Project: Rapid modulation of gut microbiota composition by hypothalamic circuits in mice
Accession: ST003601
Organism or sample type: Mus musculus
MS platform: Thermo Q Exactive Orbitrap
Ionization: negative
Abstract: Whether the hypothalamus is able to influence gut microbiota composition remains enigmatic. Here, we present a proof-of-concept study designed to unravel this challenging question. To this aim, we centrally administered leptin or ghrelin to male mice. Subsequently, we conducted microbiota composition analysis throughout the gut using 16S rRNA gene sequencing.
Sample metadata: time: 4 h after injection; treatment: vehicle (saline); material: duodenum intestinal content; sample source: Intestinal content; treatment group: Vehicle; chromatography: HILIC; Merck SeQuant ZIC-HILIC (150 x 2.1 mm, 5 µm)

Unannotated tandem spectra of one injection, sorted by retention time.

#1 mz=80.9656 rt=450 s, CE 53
{"peak_list": [[54.0458, 5], [80.9656, 100]]}

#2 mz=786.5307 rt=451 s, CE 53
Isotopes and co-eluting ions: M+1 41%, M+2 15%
{"peak_list": [[78.9595, 100], [91.9914, 4], [96.9709, 4], [152.9975, 4], [279.2350, 3], [283.2636, 12], [447.1476, 2], [597.8052, 3], [786.5369, 8]]}

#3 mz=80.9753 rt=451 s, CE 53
{"peak_list": [[53.0679, 81], [59.9335, 89], [76.0178, 100]]}

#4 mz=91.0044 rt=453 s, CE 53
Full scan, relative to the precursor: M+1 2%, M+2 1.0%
{"peak_list": [[55.9131, 100], [60.0179, 85], [60.9148, 78], [71.2828, 72], [71.4935, 74], [85.3741, 75]]}

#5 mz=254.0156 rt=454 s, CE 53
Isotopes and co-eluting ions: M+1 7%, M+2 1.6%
{"peak_list": [[61.9885, 100]]}

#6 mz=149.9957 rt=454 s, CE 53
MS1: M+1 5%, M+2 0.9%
{"peak_list": [[78.0633, 20], [91.9919, 100], [108.9806, 23], [149.9958, 72]]}

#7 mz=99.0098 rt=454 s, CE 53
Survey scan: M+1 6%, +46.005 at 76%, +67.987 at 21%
{"peak_list": [[71.0140, 100], [91.9919, 98]]}

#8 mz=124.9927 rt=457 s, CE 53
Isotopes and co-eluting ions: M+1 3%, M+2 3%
{"peak_list": [[79.9578, 100], [91.9926, 5], [94.9816, 19], [96.9611, 6], [106.9822, 4], [124.9927, 36]]}

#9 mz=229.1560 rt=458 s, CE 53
{"peak_list": [[68.9958, 100], [112.9871, 27], [182.9897, 7]]}

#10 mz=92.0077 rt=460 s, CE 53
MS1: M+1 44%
{"peak_list": [[54.1943, 74], [56.3638, 80], [59.7489, 85], [64.7632, 77], [67.3853, 76], [68.2270, 77], [75.4052, 92], [80.0776, 81], [88.5051, 100]]}

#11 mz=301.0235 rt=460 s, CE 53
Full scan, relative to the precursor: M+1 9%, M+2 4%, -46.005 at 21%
{"peak_list": [[79.9578, 100], [91.9885, 3], [94.9818, 20], [106.9822, 7], [124.9929, 34]]}

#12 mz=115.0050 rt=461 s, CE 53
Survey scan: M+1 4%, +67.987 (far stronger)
{"peak_list": [[62.9192, 61], [71.0142, 100], [91.9931, 72], [95.9971, 73]]}

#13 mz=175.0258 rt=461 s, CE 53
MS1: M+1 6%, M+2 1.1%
{"peak_list": [[55.8002, 20], [59.6365, 19], [87.0095, 100], [88.0129, 83], [95.5176, 21], [116.0081, 33], [156.5476, 20]]}

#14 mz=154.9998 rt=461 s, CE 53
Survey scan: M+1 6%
{"peak_list": [[55.0188, 100], [83.0944, 30], [91.9899, 32], [96.9611, 34], [126.1101, 31], [146.8639, 35]]}

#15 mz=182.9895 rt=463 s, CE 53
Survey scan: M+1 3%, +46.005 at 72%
{"peak_list": [[68.9958, 100], [112.9871, 24]]}

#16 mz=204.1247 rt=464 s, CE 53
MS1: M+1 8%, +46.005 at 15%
{"peak_list": [[67.7002, 84], [130.9636, 92], [167.8743, 100]]}

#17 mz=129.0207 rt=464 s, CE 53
{"peak_list": [[51.1870, 21], [56.7813, 19], [60.7812, 19], [61.7274, 25], [84.9440, 100], [86.3265, 26], [91.9897, 34], [104.3280, 24]]}

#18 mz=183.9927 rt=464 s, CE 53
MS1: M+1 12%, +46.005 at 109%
{"peak_list": [[68.9959, 100], [69.9993, 53], [112.9868, 14], [113.9906, 18]]}

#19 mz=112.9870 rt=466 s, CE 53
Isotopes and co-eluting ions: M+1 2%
{"peak_list": [[68.9959, 100], [91.9939, 2], [112.9871, 4]]}

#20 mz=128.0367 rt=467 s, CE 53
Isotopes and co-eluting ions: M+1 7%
{"peak_list": [[53.7284, 10], [55.3008, 8], [91.9896, 36], [91.9952, 17], [100.3658, 9], [100.6544, 9], [128.0370, 100]]}

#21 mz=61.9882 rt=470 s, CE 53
{"peak_list": [[61.9884, 100]]}

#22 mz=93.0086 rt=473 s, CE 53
{"peak_list": [[57.9309, 45], [60.0070, 40], [65.0146, 100], [93.0102, 75]]}

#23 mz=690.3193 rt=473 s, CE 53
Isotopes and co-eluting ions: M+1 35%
{"peak_list": [[79.9578, 100], [80.9657, 14], [91.9889, 4], [91.9942, 5], [106.9821, 11], [124.0082, 6], [213.1602, 4], [262.9006, 4], [514.2841, 63]]}

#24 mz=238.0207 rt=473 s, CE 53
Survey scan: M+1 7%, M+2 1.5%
{"peak_list": [[61.9884, 100], [87.0095, 66], [88.0129, 53], [91.9912, 49], [116.0086, 26], [120.0040, 24], [176.0290, 30], [195.1105, 28]]}

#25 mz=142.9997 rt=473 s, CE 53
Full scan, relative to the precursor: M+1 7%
{"peak_list": [[51.1779, 85], [102.5379, 100], [134.8197, 92], [138.9304, 91]]}

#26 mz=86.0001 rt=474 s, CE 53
{"peak_list": [[50.1566, 8], [74.7621, 12], [76.9845, 12], [78.6245, 10], [80.0544, 9], [86.0003, 100]]}

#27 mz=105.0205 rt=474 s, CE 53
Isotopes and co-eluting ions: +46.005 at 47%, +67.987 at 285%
{"peak_list": [[59.0138, 32], [62.0923, 12], [68.8880, 11], [72.9935, 31], [75.0091, 25], [75.1089, 10], [96.9617, 12], [105.0205, 100]]}

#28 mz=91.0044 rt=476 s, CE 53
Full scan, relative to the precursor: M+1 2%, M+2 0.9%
{"peak_list": [[59.6563, 75], [63.4231, 100], [64.1165, 97], [69.5339, 85]]}

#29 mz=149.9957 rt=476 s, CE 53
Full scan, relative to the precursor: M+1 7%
{"peak_list": [[55.8131, 33], [64.2803, 34], [88.9855, 36], [91.9934, 61], [102.5814, 39], [149.9957, 100]]}

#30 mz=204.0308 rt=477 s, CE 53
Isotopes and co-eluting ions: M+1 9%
{"peak_list": [[79.0810, 8], [91.0199, 13], [91.9880, 19], [91.9939, 21], [116.0518, 53], [131.0392, 29], [160.0416, 100], [171.0237, 10], [204.0302, 12]]}

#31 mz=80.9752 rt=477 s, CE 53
{"peak_list": [[53.4259, 100]]}

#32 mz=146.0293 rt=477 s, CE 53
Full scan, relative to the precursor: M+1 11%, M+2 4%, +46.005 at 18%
{"peak_list": [[53.3547, 80], [58.5447, 66], [62.4920, 83], [64.5127, 79], [65.5439, 72], [75.1679, 87], [97.1560, 80], [128.3587, 100]]}

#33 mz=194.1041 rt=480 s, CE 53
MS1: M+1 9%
{"peak_list": [[66.2286, 35], [91.9904, 100], [96.6718, 40], [146.4753, 44], [176.0470, 44]]}

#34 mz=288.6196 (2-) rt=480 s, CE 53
{"peak_list": [[68.9958, 2], [79.9578, 77], [80.9654, 8], [91.9899, 2], [95.9535, 2], [96.9612, 100], [106.9823, 5], [288.6212, 7], [480.2806, 14], [481.2847, 8]]}

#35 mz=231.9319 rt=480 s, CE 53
{"peak_list": [[54.2524, 30], [67.0757, 28], [70.7062, 27], [99.9272, 100], [116.9309, 34], [136.4548, 33], [165.5245, 37], [169.4938, 34]]}

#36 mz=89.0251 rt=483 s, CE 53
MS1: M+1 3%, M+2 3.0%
{"peak_list": [[65.2513, 1], [69.1146, 1], [71.0140, 3], [72.6453, 1], [87.0095, 2], [89.0251, 100]]}

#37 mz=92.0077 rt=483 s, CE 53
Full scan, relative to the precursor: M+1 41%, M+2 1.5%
{"peak_list": [[53.1194, 86], [61.7843, 95], [73.8062, 97], [84.8550, 100], [88.9439, 88]]}

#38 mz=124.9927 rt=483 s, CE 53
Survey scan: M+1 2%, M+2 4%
{"peak_list": [[79.9579, 3], [80.9657, 100]]}

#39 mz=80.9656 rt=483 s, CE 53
{"peak_list": [[61.0764, 3], [62.0370, 4], [72.0981, 4], [80.9658, 100]]}

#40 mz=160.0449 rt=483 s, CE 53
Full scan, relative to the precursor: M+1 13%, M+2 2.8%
{"peak_list": [[53.4223, 75], [54.2764, 76], [58.9402, 74], [80.7252, 81], [81.0580, 81], [94.5697, 98], [102.0825, 80], [136.5396, 100], [136.5772, 88]]}

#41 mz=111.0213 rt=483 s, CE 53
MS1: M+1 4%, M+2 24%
{"peak_list": [[53.7773, 17], [62.6138, 19], [92.0461, 22], [97.6113, 25], [111.0214, 100]]}

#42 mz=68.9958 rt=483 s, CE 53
{"peak_list": [[53.1576, 84], [54.2883, 100], [60.7445, 95]]}

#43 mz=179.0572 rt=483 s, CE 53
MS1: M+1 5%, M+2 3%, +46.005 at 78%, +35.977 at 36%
{"peak_list": [[52.8065, 62], [59.5580, 44], [91.1588, 56], [91.9933, 100], [101.9467, 57], [136.5545, 60]]}

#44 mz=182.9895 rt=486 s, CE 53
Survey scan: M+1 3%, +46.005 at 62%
{"peak_list": [[68.9959, 100], [112.9871, 23]]}

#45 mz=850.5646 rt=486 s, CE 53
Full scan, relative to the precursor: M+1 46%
{"peak_list": [[78.9594, 100], [91.9898, 14], [145.8389, 6], [276.0717, 6], [399.4190, 7], [455.8816, 7], [483.9808, 6], [780.3824, 8], [790.5441, 23], [814.5465, 7], [826.0580, 8], [850.5726, 32]]}

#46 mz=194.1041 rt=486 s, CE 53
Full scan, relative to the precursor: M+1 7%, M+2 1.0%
{"peak_list": [[59.0140, 23], [91.9895, 100], [91.9957, 30], [114.0164, 15], [189.2114, 19], [192.0012, 18]]}

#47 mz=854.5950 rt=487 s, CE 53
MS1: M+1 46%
{"peak_list": [[78.9596, 100], [91.9893, 11], [193.0018, 8], [283.2636, 18], [794.5681, 29], [854.5894, 37]]}

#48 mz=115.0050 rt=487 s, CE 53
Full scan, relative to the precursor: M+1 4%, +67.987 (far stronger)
{"peak_list": [[52.0342, 23], [91.9882, 100], [91.9946, 86]]}

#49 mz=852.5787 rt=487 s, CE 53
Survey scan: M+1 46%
{"peak_list": [[59.9757, 10], [78.9595, 100], [91.9905, 91], [115.0026, 11], [141.8427, 10], [196.2457, 12], [281.2502, 17], [325.8658, 12], [368.7646, 13], [482.9643, 13], [584.0252, 13], [746.5882, 12], [792.5620, 26], [827.1344, 12], [852.5784, 45]]}

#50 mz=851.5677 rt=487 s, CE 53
{"peak_list": [[78.9594, 100], [91.9875, 40], [91.9940, 59], [154.8590, 12], [301.0212, 15], [634.7414, 15], [780.1201, 22], [791.5490, 24], [851.5667, 21]]}

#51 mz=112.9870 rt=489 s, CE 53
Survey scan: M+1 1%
{"peak_list": [[59.1493, 2], [66.7493, 2], [68.9958, 100], [69.6894, 2], [86.2061, 3], [88.9525, 2], [102.2046, 3], [112.9871, 4]]}
